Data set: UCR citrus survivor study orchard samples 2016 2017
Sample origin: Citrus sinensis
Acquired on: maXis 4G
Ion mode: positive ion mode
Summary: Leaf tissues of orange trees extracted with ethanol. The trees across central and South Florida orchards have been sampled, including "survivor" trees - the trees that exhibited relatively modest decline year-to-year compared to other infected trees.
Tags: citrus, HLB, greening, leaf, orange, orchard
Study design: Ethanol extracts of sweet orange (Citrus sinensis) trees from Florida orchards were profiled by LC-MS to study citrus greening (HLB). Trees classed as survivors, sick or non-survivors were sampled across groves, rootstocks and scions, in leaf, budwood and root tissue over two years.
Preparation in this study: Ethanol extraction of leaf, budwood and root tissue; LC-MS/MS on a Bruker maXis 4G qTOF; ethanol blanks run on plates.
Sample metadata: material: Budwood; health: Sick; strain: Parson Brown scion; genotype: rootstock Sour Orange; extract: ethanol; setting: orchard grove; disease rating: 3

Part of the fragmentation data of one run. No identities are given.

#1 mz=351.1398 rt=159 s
126.9985 | 17
147.0422 | 4
165.0952 | 4
176.9911 | 5
189.0548 | 7
207.0622 | 5
246.0298 | 6
247.1304 | 39
248.1324 | 6
261.0514 | 5
265.1377 | 10
289.0533 | 7
307.0603 | 13
308.0622 | 5
349.1364 | 7
349.1942 | 7
349.2714 | 6
351.1414 | 100

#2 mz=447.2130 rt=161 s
121.0260 | 15
122.0301 | 22
134.0595 | 100
135.0565 | 15
152.0668 | 15
171.0791 | 16
197.0924 | 18
209.0899 | 19
220.0919 | 20
235.1128 | 14
235.1746 | 20
285.1168 | 14
311.1454 | 14
393.1826 | 17
411.1943 | 36
412.1973 | 18
429.2032 | 55
447.2115 | 87

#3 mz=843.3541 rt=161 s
121.0664 | 10
147.0416 | 11
152.1053 | 13
175.0388 | 11
181.0832 | 9
207.0666 | 11
224.1035 | 23
225.1090 | 10
268.0807 | 9
289.0850 | 8
314.1632 | 13
444.6834 | 7
460.0956 | 7
476.6912 | 9
477.1811 | 11
525.2259 | 7
602.2508 | 20
843.3550 | 100

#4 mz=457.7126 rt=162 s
84.0413 | 15
129.1021 | 44
130.0648 | 50
147.0431 | 42
159.0907 | 26
184.1075 | 13
195.0789 | 17
226.1178 | 42
266.1236 | 17
309.1497 | 14
344.6521 | 25
373.1513 | 46
379.6670 | 49
399.6739 | 16
408.1775 | 100
408.6818 | 46
443.7146 | 19
457.7107 | 37

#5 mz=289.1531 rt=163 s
83.0480 | 82
84.0521 | 8
85.0621 | 8
126.0897 | 65
130.0647 | 9
150.1366 | 7
158.0591 | 24
177.0045 | 9
189.0492 | 9
189.1004 | 38
207.1113 | 36
226.1291 | 9
231.0992 | 10
245.0790 | 8
269.1561 | 9
271.1406 | 53
280.0830 | 21
289.1503 | 100

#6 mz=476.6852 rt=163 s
85.0301 | 4
105.0664 | 3
130.0627 | 11
131.0677 | 3
147.0444 | 5
227.1601 | 3
234.1064 | 3
295.1201 | 3
314.0920 | 3
360.6543 | 4
372.1423 | 3
388.1640 | 3
402.1610 | 3
436.1680 | 3
444.6866 | 34
445.1858 | 8
469.6962 | 8
476.6859 | 100

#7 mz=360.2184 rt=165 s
87.0425 | 11
107.0838 | 14
119.0852 | 10
123.1166 | 12
179.0819 | 9
179.1720 | 13
203.1784 | 40
221.1845 | 20
268.0704 | 12
272.0679 | 11
273.1808 | 9
293.0602 | 14
309.1040 | 10
313.0915 | 11
324.2009 | 11
342.2063 | 67
343.2003 | 20
360.2177 | 100

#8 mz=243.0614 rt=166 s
83.0303 | 7
85.0277 | 6
111.0782 | 7
131.0479 | 7
155.0514 | 8
159.0487 | 6
173.0698 | 6
174.0558 | 6
176.9732 | 8
181.0478 | 8
182.0533 | 9
197.0952 | 7
213.0371 | 9
219.0684 | 6
225.1110 | 14
226.1237 | 8
231.1002 | 7
243.0638 | 100

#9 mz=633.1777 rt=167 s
153.0178 | 3
177.0533 | 3
207.0611 | 6
303.0818 | 5
304.0873 | 2
331.1006 | 3
351.1006 | 2
377.0581 | 3
379.1348 | 5
471.1367 | 2
476.1210 | 5
492.1733 | 7
492.6761 | 4
630.1658 | 10
630.6727 | 8
631.1613 | 6
631.2112 | 2
633.1772 | 100

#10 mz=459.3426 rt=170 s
84.0439 | 3
104.0709 | 1
121.0995 | 1
123.1133 | 2
128.0695 | 2
135.1163 | 2
146.0789 | 7
149.1319 | 3
250.2465 | 1
278.2467 | 32
279.2510 | 6
296.2570 | 100
297.2606 | 15
298.2662 | 2
314.2669 | 34
315.2701 | 6
356.2772 | 2
459.3424 | 70

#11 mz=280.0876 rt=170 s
85.0267 | 41
98.9736 | 8
128.9834 | 12
162.0738 | 16
189.0094 | 11
192.0287 | 8
193.0772 | 18
207.0598 | 13
219.0129 | 18
234.1170 | 12
236.0336 | 8
237.0282 | 34
256.0750 | 9
269.0700 | 15
271.0818 | 10
272.0548 | 26
278.1150 | 14
280.0897 | 100

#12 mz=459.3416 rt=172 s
109.0274 | 4
145.0504 | 5
146.0804 | 7
147.1154 | 4
167.0694 | 4
177.0548 | 5
205.1308 | 24
271.1305 | 5
278.2465 | 32
279.1281 | 5
296.2582 | 100
297.2600 | 14
301.0626 | 5
314.2266 | 6
314.2687 | 33
315.2713 | 5
457.7184 | 7
459.3418 | 80

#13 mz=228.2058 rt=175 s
127.0606 | 43
143.0661 | 29
146.0761 | 52
150.0304 | 50
156.9313 | 54
158.9732 | 35
161.0948 | 29
175.0346 | 30
181.0577 | 43
183.1494 | 100
184.1272 | 28
184.1499 | 33
201.0596 | 32
204.9664 | 32
206.1111 | 35
209.1196 | 74
214.0644 | 33
228.2040 | 27

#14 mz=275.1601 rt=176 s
99.0786 | 4
147.1148 | 12
172.0773 | 7
177.0530 | 4
202.0840 | 14
203.0336 | 7
203.1785 | 5
205.0414 | 7
206.0503 | 5
229.0817 | 17
230.0875 | 4
234.9479 | 7
252.9610 | 8
256.1350 | 7
257.0356 | 5
257.0776 | 14
259.1007 | 4
275.1599 | 100

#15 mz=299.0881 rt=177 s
87.0395 | 7
127.0576 | 7
139.9983 | 6
156.9754 | 7
161.0150 | 7
173.0985 | 9
177.0636 | 7
199.1259 | 7
205.0772 | 7
212.0733 | 8
217.1492 | 9
235.1678 | 33
243.1020 | 7
261.0917 | 10
272.0528 | 12
286.0850 | 7
297.0753 | 27
299.0900 | 100

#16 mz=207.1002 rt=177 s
91.0503 | 22
101.0551 | 6
133.0117 | 6
134.0708 | 6
145.0158 | 7
147.0238 | 7
147.0440 | 25
149.0463 | 6
149.0961 | 7
161.0582 | 26
175.0378 | 16
176.0822 | 82
177.0920 | 6
178.9987 | 8
184.9660 | 9
189.0200 | 8
189.1217 | 6
207.1018 | 100

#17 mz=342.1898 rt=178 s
100.0735 | 4
128.0681 | 37
129.0715 | 4
142.0869 | 2
161.1319 | 2
163.1484 | 2
170.0744 | 2
190.0920 | 2
238.9298 | 2
251.1080 | 2
255.1386 | 2
260.0595 | 2
288.1791 | 2
291.0725 | 2
296.1841 | 19
301.1304 | 3
317.1021 | 2
342.1916 | 100

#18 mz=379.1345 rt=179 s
122.0689 | 5
163.0282 | 3
203.1780 | 5
217.0875 | 5
229.8834 | 4
230.1290 | 4
258.0733 | 4
259.0576 | 4
260.0952 | 3
268.0799 | 3
280.1178 | 4
315.1294 | 4
326.7979 | 5
349.1807 | 4
356.1982 | 5
361.0717 | 6
377.1425 | 11
379.1339 | 100

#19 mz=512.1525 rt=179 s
127.0373 | 3
224.1055 | 5
229.0898 | 5
233.1223 | 5
237.1044 | 3
245.0803 | 11
247.0943 | 5
263.0879 | 6
264.0970 | 10
289.0518 | 3
298.1110 | 3
426.1471 | 15
427.1526 | 8
468.1654 | 28
469.1632 | 6
509.1541 | 4
510.1326 | 3
512.1521 | 100

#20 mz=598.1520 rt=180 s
167.0680 | 15
175.0347 | 12
177.0322 | 23
177.0502 | 15
187.0795 | 11
230.0385 | 11
233.0670 | 13
258.0301 | 10
273.0563 | 100
274.0655 | 13
302.1433 | 10
337.1103 | 12
451.1054 | 10
580.1470 | 58
581.1447 | 15
595.2444 | 11
596.3160 | 14
598.1535 | 24

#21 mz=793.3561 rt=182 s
136.0747 | 4
161.1315 | 4
183.1511 | 4
207.0618 | 7
213.0873 | 4
234.1136 | 5
240.1040 | 5
249.0888 | 4
263.1380 | 5
294.1801 | 9
312.1936 | 6
482.1713 | 4
565.2040 | 6
583.2275 | 4
711.3514 | 9
729.3492 | 4
776.3362 | 4
793.3550 | 100

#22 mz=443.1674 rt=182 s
121.0229 | 12
145.0608 | 15
147.0402 | 18
150.0937 | 22
177.0512 | 12
177.1233 | 20
195.1362 | 16
207.0798 | 13
216.1176 | 21
219.0613 | 15
235.1110 | 26
289.0394 | 14
353.1021 | 15
374.1846 | 13
411.1966 | 23
440.2261 | 28
441.2406 | 76
443.1645 | 100

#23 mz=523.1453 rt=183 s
85.0268 | 6
147.0419 | 6
159.1118 | 4
161.1312 | 4
175.0376 | 19
203.0303 | 5
207.0646 | 100
208.0656 | 12
225.0737 | 4
248.1595 | 6
275.0869 | 6
279.1258 | 6
289.0547 | 4
351.1098 | 6
369.1178 | 28
385.1390 | 5
498.4945 | 6
521.2280 | 4

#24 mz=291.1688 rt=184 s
96.0527 | 7
128.1047 | 41
130.0617 | 13
147.0410 | 12
158.0593 | 100
159.0641 | 13
171.0879 | 8
172.0942 | 7
189.1019 | 38
206.0545 | 10
211.0744 | 7
235.0647 | 8
246.0953 | 13
260.0894 | 7
273.1565 | 54
274.1535 | 10
289.1591 | 10
291.1726 | 57

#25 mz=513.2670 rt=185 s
145.0508 | 11
148.0559 | 9
175.0389 | 11
201.1636 | 58
203.1777 | 19
227.0686 | 29
245.0783 | 100
246.0813 | 16
259.0941 | 9
279.0346 | 9
285.0711 | 9
429.1115 | 13
471.1265 | 26
493.1302 | 20
494.1779 | 21
510.2463 | 12
511.2231 | 10
513.2715 | 12

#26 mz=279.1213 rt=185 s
160.0513 | 3
161.0606 | 10
178.0585 | 6
179.0705 | 3
187.0766 | 4
189.0169 | 4
189.0548 | 7
190.0621 | 11
191.0103 | 3
191.0700 | 5
203.0332 | 4
203.0691 | 3
207.0270 | 4
215.0700 | 5
245.0682 | 3
261.0749 | 19
277.1736 | 10
279.1199 | 100

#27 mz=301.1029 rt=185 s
105.0331 | 11
151.0765 | 4
153.0417 | 4
157.0185 | 5
173.0173 | 5
175.0309 | 4
176.0674 | 4
196.1171 | 5
207.0481 | 5
230.0829 | 5
234.0430 | 4
235.0876 | 7
246.0848 | 5
272.0521 | 5
281.0705 | 4
296.9982 | 4
299.0893 | 5
301.1023 | 100

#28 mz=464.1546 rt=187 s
119.0821 | 12
121.1020 | 18
161.1306 | 41
177.0551 | 29
185.0906 | 14
207.0674 | 24
235.1652 | 15
267.1362 | 16
269.0665 | 20
287.0796 | 57
302.0174 | 13
302.0977 | 100
302.1364 | 13
303.1096 | 20
333.1522 | 14
445.1326 | 12
462.1248 | 15
464.1548 | 63

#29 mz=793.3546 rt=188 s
147.0397 | 8
167.0847 | 13
177.0530 | 11
183.1402 | 8
207.0659 | 14
208.0681 | 8
249.0898 | 11
259.0969 | 11
277.1080 | 11
294.1808 | 11
311.1008 | 11
412.1536 | 9
505.2796 | 8
515.1074 | 11
583.2191 | 21
711.3453 | 9
791.2757 | 8
793.3538 | 100

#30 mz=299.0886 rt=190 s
97.0647 | 63
120.0803 | 54
141.0488 | 56
165.0588 | 71
169.1164 | 78
175.0739 | 88
181.0451 | 56
183.0443 | 54
187.0398 | 56
209.0397 | 68
209.0833 | 100
231.1020 | 66
233.0300 | 98
244.0606 | 59
249.1398 | 68
269.0791 | 68
287.1094 | 98
297.0679 | 61

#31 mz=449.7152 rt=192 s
84.0426 | 7
104.0525 | 7
105.0342 | 7
129.1008 | 8
130.0652 | 10
159.0912 | 33
176.0669 | 15
187.0833 | 8
198.1194 | 8
226.1169 | 28
240.1026 | 19
273.0599 | 64
288.0847 | 100
289.0918 | 14
357.1552 | 8
371.6729 | 10
400.1839 | 17
400.6853 | 6

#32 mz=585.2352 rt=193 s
105.0334 | 32
133.0973 | 36
159.1152 | 28
187.1473 | 25
221.1332 | 28
275.0909 | 24
381.2390 | 28
391.2228 | 26
397.2437 | 30
409.2329 | 45
427.2447 | 80
445.2547 | 58
449.1584 | 27
463.2636 | 36
487.2711 | 30
505.2800 | 100
543.2150 | 38
582.2031 | 27

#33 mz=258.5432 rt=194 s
105.0327 | 100
131.0435 | 48
161.0585 | 49
165.0443 | 49
169.1073 | 43
172.0871 | 44
178.9966 | 62
195.0124 | 44
205.0487 | 60
209.0843 | 51
217.0501 | 62
219.0167 | 75
229.0455 | 61
230.0518 | 65
239.0260 | 70
244.0608 | 52
250.2184 | 48
254.0412 | 44

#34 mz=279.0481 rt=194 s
77.0342 | 14
99.0445 | 24
105.0331 | 100
110.9704 | 12
177.0014 | 11
191.0844 | 17
192.0359 | 12
205.0509 | 35
219.0989 | 10
229.0841 | 22
247.0585 | 11
250.0566 | 11
257.0820 | 29
260.1212 | 10
277.1086 | 21
277.1375 | 11
277.1753 | 40
279.0501 | 63

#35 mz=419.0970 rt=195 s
105.0323 | 100
106.0364 | 10
123.0440 | 6
175.0346 | 3
224.1072 | 2
239.0529 | 3
251.0054 | 3
251.0546 | 11
252.0631 | 2
279.0526 | 13
280.0552 | 4
297.0599 | 18
344.1107 | 2
366.1135 | 4
383.0758 | 5
390.1122 | 2
401.0868 | 10
402.0934 | 2

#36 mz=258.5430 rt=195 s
105.0320 | 79
144.0975 | 26
164.1243 | 27
189.0529 | 74
201.0533 | 37
205.0490 | 39
216.0682 | 28
220.0703 | 33
226.0812 | 27
227.0740 | 33
229.0461 | 100
230.0532 | 33
234.9463 | 57
236.0258 | 36
241.0480 | 30
241.1416 | 33
252.9511 | 40
254.0515 | 32

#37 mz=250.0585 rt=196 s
105.0320 | 10
105.0723 | 8
109.0281 | 8
118.0009 | 7
127.0397 | 18
147.0274 | 7
154.0567 | 11
158.9911 | 9
193.0633 | 6
198.7951 | 7
203.0309 | 6
207.0580 | 6
216.0583 | 7
219.1415 | 7
234.9885 | 11
241.0578 | 12
245.0378 | 7
250.0583 | 100

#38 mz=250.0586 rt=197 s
85.0268 | 8
87.0051 | 6
127.0403 | 10
144.0432 | 7
145.0434 | 6
159.0251 | 5
180.0768 | 8
192.0530 | 5
203.0111 | 6
207.0576 | 13
215.1279 | 6
228.0587 | 11
231.0469 | 9
231.1392 | 11
238.1141 | 13
240.0598 | 6
248.0979 | 7
250.0584 | 100

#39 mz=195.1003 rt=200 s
106.0715 | 9
107.0456 | 25
122.0926 | 10
135.0769 | 13
135.1124 | 14
139.0356 | 9
140.0421 | 9
150.1030 | 9
152.0349 | 12
154.0610 | 100
155.0723 | 9
163.0753 | 57
166.0929 | 10
167.0719 | 8
171.0560 | 12
187.0105 | 10
187.0248 | 10
195.0980 | 60

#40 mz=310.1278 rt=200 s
105.0227 | 7
137.0558 | 7
202.0168 | 7
205.0867 | 11
217.0452 | 11
218.0583 | 11
219.0281 | 14
221.0467 | 13
233.0796 | 53
234.0818 | 24
275.0869 | 20
276.0850 | 11
280.0536 | 7
286.9239 | 7
291.1951 | 7
293.0979 | 100
294.1044 | 26
299.0593 | 7

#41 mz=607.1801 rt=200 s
147.0414 | 8
177.0549 | 7
178.0491 | 7
191.0324 | 7
201.1633 | 7
207.0642 | 16
208.0707 | 7
213.0896 | 7
296.1078 | 6
313.1161 | 9
315.0820 | 100
316.0797 | 9
355.1171 | 12
365.1824 | 7
453.2271 | 8
465.3133 | 8
489.2624 | 7
604.2504 | 7

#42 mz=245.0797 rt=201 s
175.0375 | 28
181.0417 | 6
184.0549 | 7
186.0306 | 9
186.9872 | 6
187.0306 | 6
188.0703 | 9
191.8555 | 6
203.0680 | 25
204.0724 | 8
212.0469 | 15
227.0739 | 14
229.0497 | 20
229.0819 | 11
230.0498 | 14
231.0201 | 6
235.0558 | 7
245.0803 | 100

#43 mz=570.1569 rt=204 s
119.0454 | 8
131.0497 | 7
147.0438 | 32
148.0477 | 7
177.0328 | 28
226.0523 | 32
227.0520 | 7
245.0601 | 8
275.0519 | 31
329.0589 | 11
404.0943 | 100
405.0990 | 15
406.0951 | 7
552.1459 | 52
553.1476 | 15
554.1412 | 8
567.2280 | 6
570.1562 | 20

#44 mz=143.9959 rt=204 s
102.0090 | 30
109.0270 | 20
115.9609 | 30
122.0164 | 100
125.9884 | 37

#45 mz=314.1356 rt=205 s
116.0713 | 4
129.0658 | 3
130.0102 | 2
145.0662 | 3
149.0519 | 4
157.0681 | 5
158.0688 | 3
199.1095 | 28
215.0629 | 2
216.1135 | 3
250.9529 | 2
253.1731 | 2
255.0993 | 3
272.1067 | 5
281.1127 | 9
293.1214 | 4
312.1225 | 13
314.1356 | 100

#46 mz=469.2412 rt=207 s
85.0280 | 7
145.0470 | 6
145.0990 | 10
147.1144 | 21
159.0257 | 5
159.1178 | 6
201.1627 | 23
203.1782 | 100
204.1827 | 12
219.1754 | 5
245.0774 | 6
289.0529 | 10
310.1037 | 7
311.1046 | 7
409.1978 | 7
467.1821 | 19
467.2245 | 21
469.2373 | 7

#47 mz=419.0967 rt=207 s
105.0320 | 100
106.0363 | 9
123.0439 | 10
148.0609 | 1
203.1803 | 2
243.1003 | 2
246.8059 | 2
251.0536 | 14
252.0573 | 2
279.0475 | 11
297.0613 | 15
298.0661 | 2
337.1933 | 1
383.0785 | 6
384.0838 | 2
393.1042 | 1
401.0874 | 3
417.1707 | 3

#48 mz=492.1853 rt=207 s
121.0984 | 1
134.0574 | 1
176.0684 | 1
177.0529 | 1
188.0696 | 79
189.0749 | 7
202.0730 | 1
207.0594 | 1
224.1033 | 1
244.1319 | 100
245.1343 | 14
329.1624 | 1
492.1860 | 4

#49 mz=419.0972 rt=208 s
105.0322 | 100
106.0359 | 14
111.0084 | 3
123.0425 | 8
135.0388 | 2
144.0715 | 2
177.0657 | 2
201.1612 | 2
243.1887 | 2
251.0549 | 17
252.0626 | 3
259.0907 | 3
279.0447 | 6
297.0557 | 18
355.0860 | 3
383.0824 | 6
401.0866 | 12
417.2744 | 3

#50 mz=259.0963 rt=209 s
95.0838 | 3
105.0314 | 9
131.0472 | 5
133.0671 | 3
188.0692 | 6
191.0302 | 4
201.0559 | 7
203.0228 | 4
205.0497 | 13
213.0503 | 6
215.0323 | 5
229.0516 | 11
237.1070 | 4
242.1207 | 7
243.0695 | 5
243.1026 | 4
255.0978 | 4
259.0964 | 100

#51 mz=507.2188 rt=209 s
105.0157 | 8
149.0957 | 6
163.1518 | 5
203.1785 | 25
214.0509 | 6
221.1877 | 17
229.0824 | 6
245.0652 | 10
256.1045 | 6
266.0800 | 7
284.0969 | 8
289.0513 | 37
376.1382 | 5
463.2393 | 11
488.1638 | 6
489.2112 | 11
505.2152 | 10
507.2208 | 100

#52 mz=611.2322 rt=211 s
149.1310 | 6
161.1302 | 7
175.0416 | 7
177.0577 | 8
207.0627 | 23
265.0785 | 11
279.0199 | 6
288.0585 | 7
303.0855 | 8
309.1073 | 7
365.1105 | 9
407.1174 | 27
451.1059 | 21
481.1824 | 7
504.3409 | 7
567.2443 | 26
609.2948 | 11
611.2316 | 100

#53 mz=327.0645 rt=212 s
135.0608 | 10
165.1246 | 11
174.9934 | 11
177.0621 | 16
183.1331 | 11
203.0293 | 10
205.0129 | 10
205.0858 | 10
233.1517 | 10
252.8446 | 10
257.0877 | 16
265.0792 | 100
274.0591 | 12
299.1403 | 14
299.1846 | 18
307.0956 | 11
325.1064 | 24
327.0671 | 49

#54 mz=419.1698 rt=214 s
105.0361 | 80
145.0644 | 70
167.0690 | 100
173.0568 | 53
190.0604 | 59
205.0867 | 96
206.0882 | 35
217.0846 | 96
235.0961 | 52
265.1002 | 56
330.1111 | 31
347.6583 | 32
357.1639 | 30
369.6781 | 42
370.1740 | 43
401.1494 | 33
401.1740 | 39
408.6640 | 37

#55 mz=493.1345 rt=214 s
147.0474 | 2
163.0402 | 2
175.0387 | 2
177.0450 | 2
189.0512 | 2
191.0335 | 4
203.0325 | 3
205.0885 | 2
242.0821 | 3
245.0803 | 100
246.0843 | 15
261.0687 | 2
351.0642 | 2
355.1550 | 2
376.6707 | 12
377.1665 | 5
491.1966 | 2
493.1332 | 11

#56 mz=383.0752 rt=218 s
77.0383 | 1
105.0325 | 100
106.0359 | 8
223.0967 | 1
363.1431 | 1
380.6520 | 2
383.0755 | 40

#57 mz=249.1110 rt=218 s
81.0354 | 4
105.0324 | 14
106.0339 | 6
123.0387 | 4
131.0482 | 22
133.0547 | 8
148.0791 | 6
161.0489 | 4
182.9931 | 5
187.0540 | 4
189.0075 | 4
189.0522 | 100
190.0338 | 4
190.0576 | 14
223.0531 | 4
231.0472 | 8
231.1019 | 41
249.1115 | 68

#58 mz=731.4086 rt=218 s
169.1328 | 23
197.1292 | 18
207.0644 | 9
340.6572 | 15
354.6566 | 36
355.1562 | 20
376.6694 | 100
377.1705 | 35
518.2640 | 14
664.3444 | 22
686.3775 | 8
692.3349 | 55
693.3401 | 16
708.3710 | 23
711.3339 | 9
714.3823 | 98
715.3878 | 37
716.3860 | 13

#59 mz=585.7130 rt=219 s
167.0602 | 4
177.0590 | 7
191.1424 | 4
229.0849 | 5
231.1009 | 4
271.0943 | 11
292.1301 | 9
297.0810 | 4
331.1052 | 5
335.1458 | 4
337.1016 | 8
340.6572 | 4
354.6548 | 12
355.1574 | 7
376.6688 | 100
377.1712 | 48
377.6713 | 11
378.1685 | 5

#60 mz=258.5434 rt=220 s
105.0330 | 23
160.9906 | 29
189.0533 | 100
198.9288 | 19
201.0479 | 25
205.0410 | 26
213.0544 | 19
215.0547 | 22
217.0465 | 41
221.1824 | 19
226.1274 | 22
229.0486 | 57
229.0782 | 29
231.0942 | 21
236.9484 | 33
239.1264 | 35
243.0539 | 21
252.9513 | 38
